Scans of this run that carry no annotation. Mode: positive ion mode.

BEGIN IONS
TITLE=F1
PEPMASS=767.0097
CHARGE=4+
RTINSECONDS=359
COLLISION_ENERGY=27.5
266.8140 5
283.2641 12
283.4150 5
309.2799 100
310.2841 15
366.1198 5
399.0721 5
1233.5717 7
1707.5082 8
1928.3770 7
END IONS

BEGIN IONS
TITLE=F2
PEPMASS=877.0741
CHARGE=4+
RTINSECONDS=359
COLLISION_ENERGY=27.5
299.2244 5
309.2795 100
310.2833 23
311.2954 8
771.9963 6
3140.9951 10
END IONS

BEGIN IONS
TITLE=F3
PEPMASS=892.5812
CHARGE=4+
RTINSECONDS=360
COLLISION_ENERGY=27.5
309.2804 100
310.2831 19
317.1604 9
507.6446 11
570.4438 10
1745.2136 12
3100.6001 17
3425.5278 14
END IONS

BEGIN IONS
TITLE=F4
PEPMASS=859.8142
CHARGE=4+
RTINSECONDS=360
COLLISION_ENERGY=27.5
249.5390 8
283.2646 14
309.2798 100
310.2852 15
382.9197 9
599.7472 10
629.9093 11
668.5300 11
1276.0531 14
2249.2280 12
2877.6843 14
END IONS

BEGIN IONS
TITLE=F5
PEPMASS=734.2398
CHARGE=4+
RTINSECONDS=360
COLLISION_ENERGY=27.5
215.5852 11
300.2570 13
309.2796 100
320.0746 13
370.5661 15
379.5942 13
479.8208 14
589.4252 14
982.5074 17
1192.6710 21
1215.4325 20
END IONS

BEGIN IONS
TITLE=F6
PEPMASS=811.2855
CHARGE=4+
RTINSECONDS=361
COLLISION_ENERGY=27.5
283.2648 3
285.9191 2
299.4846 3
309.2796 100
310.2832 17
418.2251 3
518.2991 3
764.3020 3
2692.6375 5
END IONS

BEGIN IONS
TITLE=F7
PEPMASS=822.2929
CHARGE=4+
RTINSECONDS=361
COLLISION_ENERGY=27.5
238.6984 2
283.1790 3
309.2793 100
310.2838 13
371.2271 3
436.5377 3
548.4949 3
639.5089 4
763.4879 4
804.5606 10
893.5109 4
1040.1755 4
1936.8636 4
END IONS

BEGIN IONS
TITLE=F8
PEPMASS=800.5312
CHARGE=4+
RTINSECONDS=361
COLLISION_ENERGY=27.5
249.3774 3
265.2546 4
275.0048 3
283.1759 3
283.2641 4
288.9367 3
309.2795 100
310.2843 16
488.4699 3
1142.5020 4
2275.7976 5
END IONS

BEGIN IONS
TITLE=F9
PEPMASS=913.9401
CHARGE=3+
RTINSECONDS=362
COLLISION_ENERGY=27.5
235.1992 4
283.1749 5
307.2632 8
309.2795 100
310.2831 10
365.4657 5
391.4185 4
410.1923 5
423.8455 5
500.2556 5
508.3872 6
1816.0143 7
2725.5483 7
END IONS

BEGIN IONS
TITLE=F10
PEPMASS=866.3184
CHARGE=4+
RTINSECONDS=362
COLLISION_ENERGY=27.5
245.9180 4
309.2794 100
310.2835 18
350.8167 5
387.0164 5
410.3745 5
518.6454 6
594.0941 6
618.8268 6
734.9682 6
2268.9890 7
END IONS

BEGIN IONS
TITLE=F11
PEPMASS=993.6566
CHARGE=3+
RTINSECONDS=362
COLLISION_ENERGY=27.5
233.3711 10
283.2632 51
309.2798 100
805.9314 16
1517.4598 17
2431.8391 22
END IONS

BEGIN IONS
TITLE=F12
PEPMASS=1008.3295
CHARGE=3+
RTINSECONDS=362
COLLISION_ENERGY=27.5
207.4969 13
273.8283 13
283.2638 62
284.2657 20
285.1902 14
290.2641 16
290.9583 14
309.2801 100
310.2823 16
501.0510 24
580.1826 19
589.0411 19
2056.9382 25
END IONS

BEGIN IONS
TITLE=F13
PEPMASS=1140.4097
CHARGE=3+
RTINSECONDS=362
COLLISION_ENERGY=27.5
279.5142 23
309.2791 100
359.0820 23
460.9837 24
1973.0964 39
END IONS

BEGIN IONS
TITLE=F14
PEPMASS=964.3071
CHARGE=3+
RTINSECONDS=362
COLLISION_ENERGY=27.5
235.9796 10
258.3698 12
283.2641 46
309.2804 100
310.2839 19
330.9704 11
507.9182 15
508.0071 24
999.3531 19
1529.8220 17
END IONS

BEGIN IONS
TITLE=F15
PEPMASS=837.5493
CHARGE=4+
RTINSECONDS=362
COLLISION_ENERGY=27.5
230.9242 12
263.3537 11
283.2656 17
294.2017 13
309.2798 100
310.2834 20
385.0301 14
414.0684 15
580.7191 17
862.6346 15
1402.1913 21
END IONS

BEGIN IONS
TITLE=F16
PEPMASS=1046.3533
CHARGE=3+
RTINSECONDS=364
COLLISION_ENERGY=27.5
230.5473 4
309.2794 100
310.2826 14
410.0164 5
433.3823 4
505.8276 4
754.1404 4
769.3978 4
776.2412 5
933.6083 5
1146.5732 5
1924.9857 7
2195.6057 7
2528.0352 6
END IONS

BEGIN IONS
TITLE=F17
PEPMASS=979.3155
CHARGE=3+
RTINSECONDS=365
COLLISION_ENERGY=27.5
235.5996 14
237.8196 12
260.8649 13
283.2638 80
309.2801 100
310.2841 29
1592.9478 18
2587.2415 21
END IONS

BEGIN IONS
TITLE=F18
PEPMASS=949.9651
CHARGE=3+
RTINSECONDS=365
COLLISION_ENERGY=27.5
283.2638 61
309.2793 100
310.2841 19
322.2521 14
672.8008 15
698.2437 17
1378.7693 16
2831.8220 22
END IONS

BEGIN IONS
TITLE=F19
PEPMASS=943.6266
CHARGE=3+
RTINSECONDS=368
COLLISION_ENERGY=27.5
283.1757 5
309.2797 100
310.2832 13
327.2043 3
331.1745 3
352.3796 2
353.3071 3
360.3842 3
1430.0297 4
1658.3496 3
1789.1035 3
2170.6072 4
2451.6721 4
2619.9109 3
2777.6719 4
END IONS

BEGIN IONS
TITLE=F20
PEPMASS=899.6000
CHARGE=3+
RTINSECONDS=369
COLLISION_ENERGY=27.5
309.2792 100
310.2829 20
480.9808 5
687.0099 5
758.4882 5
852.2845 6
1006.0198 6
1032.7705 6
END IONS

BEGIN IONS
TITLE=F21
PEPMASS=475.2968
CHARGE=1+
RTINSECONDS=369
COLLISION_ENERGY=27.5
62.9820 13
91.9522 38
120.0814 38
147.0192 14
237.1069 56
307.1108 42
339.1544 13
363.1728 100
END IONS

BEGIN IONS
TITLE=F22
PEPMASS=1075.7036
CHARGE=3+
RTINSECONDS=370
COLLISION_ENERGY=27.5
282.1755 9
298.4932 10
309.2790 100
310.2820 18
546.4965 14
607.8590 11
627.9743 15
744.4128 12
END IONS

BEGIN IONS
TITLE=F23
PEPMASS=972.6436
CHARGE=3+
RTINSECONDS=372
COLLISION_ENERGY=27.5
283.1779 3
301.8867 2
309.2794 100
310.2829 17
600.1867 2
627.2695 2
867.7259 2
1877.6798 2
END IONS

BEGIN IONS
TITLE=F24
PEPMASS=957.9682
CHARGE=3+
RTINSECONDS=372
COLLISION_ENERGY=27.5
222.4233 2
283.1757 3
283.2665 2
287.1499 2
309.2796 100
310.2833 16
371.2285 2
END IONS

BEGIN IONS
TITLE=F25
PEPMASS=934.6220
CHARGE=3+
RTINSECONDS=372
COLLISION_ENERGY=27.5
241.4687 11
248.5796 10
283.2643 45
309.2792 100
344.5707 14
617.6565 14
664.5726 20
1580.6981 20
END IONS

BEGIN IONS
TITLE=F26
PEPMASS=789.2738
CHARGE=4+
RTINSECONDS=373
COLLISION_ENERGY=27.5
266.9071 4
309.2797 100
310.2836 14
477.1105 5
1306.0238 6
1378.9874 7
END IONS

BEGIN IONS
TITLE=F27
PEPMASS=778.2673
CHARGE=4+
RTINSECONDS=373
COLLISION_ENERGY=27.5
239.1493 5
268.3618 4
309.2800 100
310.2820 17
311.9951 5
625.3657 7
746.3876 6
872.9153 8
END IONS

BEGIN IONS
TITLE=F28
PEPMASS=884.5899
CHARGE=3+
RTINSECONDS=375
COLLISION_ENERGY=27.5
195.2598 7
223.5715 7
307.2645 10
309.2792 100
310.2841 8
536.5701 9
645.4988 8
719.9524 9
777.3299 11
1219.2233 10
1586.9469 11
2431.6213 11
END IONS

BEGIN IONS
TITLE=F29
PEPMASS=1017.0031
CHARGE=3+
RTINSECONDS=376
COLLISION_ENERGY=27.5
239.1485 3
309.2797 100
310.2827 16
347.2094 4
673.8926 3
1068.6937 4
1280.1389 4
2195.9863 5
END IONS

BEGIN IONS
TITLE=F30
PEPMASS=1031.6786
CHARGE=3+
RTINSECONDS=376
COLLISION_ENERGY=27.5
309.2796 100
310.2825 16
1131.0791 7
1241.7124 5
2713.2957 5
END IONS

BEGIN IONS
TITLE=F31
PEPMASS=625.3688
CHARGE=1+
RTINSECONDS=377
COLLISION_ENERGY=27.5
91.9487 8
91.9534 16
97.1077 7
104.1068 6
134.9517 8
184.0740 10
204.0031 8
207.9241 7
221.0038 21
309.7998 8
348.4279 8
353.1969 8
356.0041 9
399.8373 9
449.3373 24
625.3711 100
END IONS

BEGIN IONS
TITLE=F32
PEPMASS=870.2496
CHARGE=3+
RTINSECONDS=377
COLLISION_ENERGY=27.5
179.6520 6
183.1237 7
201.4128 8
205.0559 6
208.5935 7
309.2798 100
310.2823 23
353.0386 9
360.3594 9
786.6094 12
943.7130 12
1395.9443 13
1523.3849 14
2360.9014 14
END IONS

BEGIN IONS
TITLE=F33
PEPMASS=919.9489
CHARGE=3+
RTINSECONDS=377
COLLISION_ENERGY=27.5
257.2848 15
266.8751 14
283.2646 83
296.7587 16
309.2802 100
310.2834 15
360.2925 17
410.4257 17
411.9599 17
470.1082 23
586.7159 21
670.5399 22
768.0621 20
END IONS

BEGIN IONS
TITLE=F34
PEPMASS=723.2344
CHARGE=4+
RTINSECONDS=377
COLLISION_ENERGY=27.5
309.2801 100
392.1514 31
450.7885 36
460.0533 33
461.9025 34
583.8023 35
END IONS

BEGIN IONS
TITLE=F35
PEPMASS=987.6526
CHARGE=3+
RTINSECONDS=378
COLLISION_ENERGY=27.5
283.1748 4
309.2795 100
310.2837 15
327.2032 3
353.3051 3
585.1572 2
604.7385 2
796.6664 2
END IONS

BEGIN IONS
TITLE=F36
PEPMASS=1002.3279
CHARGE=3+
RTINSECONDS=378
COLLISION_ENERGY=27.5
239.1487 2
269.1379 2
283.1783 2
309.2795 100
310.2830 13
353.3041 2
401.9251 2
459.2859 2
864.6237 2
1022.6138 3
1109.7976 2
1122.1434 2
1129.3661 3
1175.6508 2
1190.3550 3
1654.5353 3
1769.8735 3
1917.8502 3
END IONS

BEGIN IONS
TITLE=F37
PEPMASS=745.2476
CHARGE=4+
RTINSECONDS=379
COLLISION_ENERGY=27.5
211.9546 11
229.9471 12
255.1951 13
309.2794 100
310.2854 16
327.9461 15
368.5938 13
620.5760 22
795.7467 16
1104.7655 16
1535.3330 16
1584.1857 18
1719.2806 20
END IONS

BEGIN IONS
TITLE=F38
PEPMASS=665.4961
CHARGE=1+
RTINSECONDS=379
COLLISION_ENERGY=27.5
78.0063 8
91.9534 16
119.9312 11
300.9294 8
360.8361 9
561.5642 11
665.4994 100
END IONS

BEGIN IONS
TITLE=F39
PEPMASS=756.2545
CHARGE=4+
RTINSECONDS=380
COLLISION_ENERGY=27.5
220.9759 8
259.4442 7
309.2792 100
310.2841 18
433.5091 8
529.6129 9
674.1807 11
1611.5695 11
2623.3289 13
END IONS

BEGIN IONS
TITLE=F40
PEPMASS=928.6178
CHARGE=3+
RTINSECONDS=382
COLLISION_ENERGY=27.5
239.1493 3
283.1765 3
309.2797 100
310.2831 17
463.2552 2
846.8655 2
1130.4209 2
2413.4377 3
2429.7222 3
END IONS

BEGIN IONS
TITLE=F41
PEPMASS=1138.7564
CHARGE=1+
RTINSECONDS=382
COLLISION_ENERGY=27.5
91.9483 21
91.9542 22
163.1128 10
193.9265 9
216.8218 11
219.1746 57
563.2298 100
619.2917 30
675.3566 60
711.2722 11
731.4178 56
787.4804 24
843.5438 16
920.0162 10
END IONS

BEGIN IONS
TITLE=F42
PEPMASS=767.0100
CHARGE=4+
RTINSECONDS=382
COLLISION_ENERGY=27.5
219.7944 10
309.2796 100
310.2838 15
347.9126 11
382.3002 10
386.5854 9
564.3123 11
677.5406 11
806.1993 12
1316.2026 14
1880.9169 15
END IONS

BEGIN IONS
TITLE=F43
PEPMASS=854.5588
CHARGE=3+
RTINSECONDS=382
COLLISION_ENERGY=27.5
184.0739 100
185.0766 10
205.9257 9
309.2800 24
669.4003 12
925.2294 16
1115.6477 13
END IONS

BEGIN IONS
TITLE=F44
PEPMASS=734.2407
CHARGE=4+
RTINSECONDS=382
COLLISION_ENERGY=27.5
246.4146 22
280.6565 21
309.2810 100
313.9981 20
398.8099 26
443.2432 22
704.0803 28
1759.8710 29
1886.8210 38
2446.9700 33
END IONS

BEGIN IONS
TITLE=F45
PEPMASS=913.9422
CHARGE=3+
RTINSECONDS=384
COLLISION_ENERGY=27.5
239.1482 3
248.1504 2
283.1748 4
309.2794 100
309.3149 5
310.2825 22
327.2011 3
371.2305 3
532.4106 3
962.6328 3
1059.2351 3
1100.2487 3
2613.4688 3
END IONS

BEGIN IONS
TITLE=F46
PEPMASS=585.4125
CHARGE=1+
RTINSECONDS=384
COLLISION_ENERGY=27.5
91.9484 21
91.9544 17
100.0808 9
135.9951 10
282.6882 9
553.1269 11
585.4140 100
END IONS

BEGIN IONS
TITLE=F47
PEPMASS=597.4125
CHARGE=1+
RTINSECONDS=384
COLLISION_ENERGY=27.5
83.0917 21
91.9517 100
202.1782 18
303.8921 20
444.2980 19
597.4136 81
END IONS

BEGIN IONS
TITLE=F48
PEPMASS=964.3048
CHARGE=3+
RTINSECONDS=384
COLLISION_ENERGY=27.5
234.1749 12
283.2645 48
309.2783 100
385.6980 14
404.3250 16
2824.0881 20
END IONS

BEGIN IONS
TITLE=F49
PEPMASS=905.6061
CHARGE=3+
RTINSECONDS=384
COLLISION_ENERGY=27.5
216.9286 13
274.9391 14
283.2637 49
309.2793 100
416.1071 17
598.1924 19
666.5051 21
1900.2642 23
2504.4324 27
END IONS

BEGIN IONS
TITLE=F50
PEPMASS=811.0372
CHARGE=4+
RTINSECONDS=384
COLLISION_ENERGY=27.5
230.9203 15
309.2798 100
310.2845 24
546.4165 17
597.9164 18
740.7277 20
931.9438 21
936.7419 19
981.9272 20
1044.3368 30
1339.7532 21
1724.3636 22
1748.5216 23
2549.5120 24
END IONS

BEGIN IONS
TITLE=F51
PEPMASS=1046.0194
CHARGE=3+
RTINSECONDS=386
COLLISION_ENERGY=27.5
278.7578 11
309.2796 100
341.3292 11
349.8010 12
489.0315 13
843.9673 15
1109.2303 17
END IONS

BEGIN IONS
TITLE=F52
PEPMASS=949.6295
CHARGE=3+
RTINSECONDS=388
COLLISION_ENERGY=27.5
283.2642 57
309.2801 100
310.2836 40
327.2082 18
894.3853 19
1418.4161 25
2202.0845 27
END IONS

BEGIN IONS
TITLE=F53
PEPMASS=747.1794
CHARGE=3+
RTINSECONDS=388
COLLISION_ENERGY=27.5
172.4255 11
262.4503 13
307.2645 24
309.2801 100
564.4834 18
606.3273 18
688.4733 38
1786.9357 21
1806.3167 22
END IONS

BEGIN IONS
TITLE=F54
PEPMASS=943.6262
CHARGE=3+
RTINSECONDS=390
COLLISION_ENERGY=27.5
195.1227 2
274.1891 2
287.3686 2
309.2794 100
309.3152 5
310.2827 14
373.6090 2
721.3482 3
1276.2971 3
END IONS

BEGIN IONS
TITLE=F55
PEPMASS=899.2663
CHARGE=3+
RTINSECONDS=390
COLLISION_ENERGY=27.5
232.2714 3
309.2791 100
310.2825 20
351.3456 3
516.4583 3
1180.7041 4
1281.3380 4
1312.4340 4
1462.8539 4
1567.2249 4
1599.4666 4
1841.3885 5
2555.8328 5
END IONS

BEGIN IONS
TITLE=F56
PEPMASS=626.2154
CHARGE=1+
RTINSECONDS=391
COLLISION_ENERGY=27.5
64.9722 61
70.8926 51
91.9495 80
91.9542 94
118.9083 59
585.4175 100
END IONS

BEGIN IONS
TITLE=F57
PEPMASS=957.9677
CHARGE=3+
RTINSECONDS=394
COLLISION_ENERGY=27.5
200.6138 2
246.6429 2
297.7958 3
309.2794 100
310.2835 16
332.6436 2
515.2101 3
600.4056 3
712.9500 3
1504.0808 3
1890.2466 3
2088.9902 4
2117.4924 3
END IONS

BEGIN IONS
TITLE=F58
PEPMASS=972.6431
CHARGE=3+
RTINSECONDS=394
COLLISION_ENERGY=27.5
204.4531 3
232.8549 3
239.8493 3
283.1768 3
309.2795 100
310.2836 11
327.2054 5
334.7320 3
382.3090 3
386.3033 3
482.4087 4
594.5890 4
825.7842 4
876.0012 4
END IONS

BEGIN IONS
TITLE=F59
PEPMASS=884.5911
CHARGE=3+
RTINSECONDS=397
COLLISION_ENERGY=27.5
204.4799 3
240.3616 4
289.1075 4
309.2792 100
310.2842 12
426.3326 4
922.5923 5
1285.2703 5
END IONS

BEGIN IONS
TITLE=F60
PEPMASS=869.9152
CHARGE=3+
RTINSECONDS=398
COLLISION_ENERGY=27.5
200.8356 4
227.2454 5
309.2798 100
310.2823 19
352.2790 5
601.9263 7
687.4867 8
710.5232 8
1115.8126 8
1547.0608 9
2438.4724 8
END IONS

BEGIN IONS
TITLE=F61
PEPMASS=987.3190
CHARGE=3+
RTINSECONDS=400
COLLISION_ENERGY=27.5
206.1263 6
309.2793 100
310.2823 11
457.6774 9
535.9910 10
1808.1028 14
END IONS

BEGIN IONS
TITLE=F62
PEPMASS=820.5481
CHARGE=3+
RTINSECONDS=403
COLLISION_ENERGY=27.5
184.0734 69
244.0708 11
280.2966 11
309.2816 40
342.6716 11
637.4853 100
761.4763 61
820.5443 17
828.1328 14
1251.8608 17
END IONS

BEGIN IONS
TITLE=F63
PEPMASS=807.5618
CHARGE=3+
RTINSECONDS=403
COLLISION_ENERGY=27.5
169.2368 6
184.0740 100
185.0778 16
186.0783 7
232.1679 6
234.7956 5
240.1422 5
263.7263 5
309.2801 49
310.2829 14
352.0835 7
458.4872 6
556.4726 15
680.4666 36
739.5458 23
868.9132 8
END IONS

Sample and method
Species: Mus musculus
Acquired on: Thermo Q Exactive Orbitrap
Treatment: vehicle
Material: blood plasma
Medium: control diet
Sample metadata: sample source: Plasma; diet: ctrl; chromatography: Reversed phase; Thermo Acclaim C30 (150 x 2.1mm,3um)
Dataset: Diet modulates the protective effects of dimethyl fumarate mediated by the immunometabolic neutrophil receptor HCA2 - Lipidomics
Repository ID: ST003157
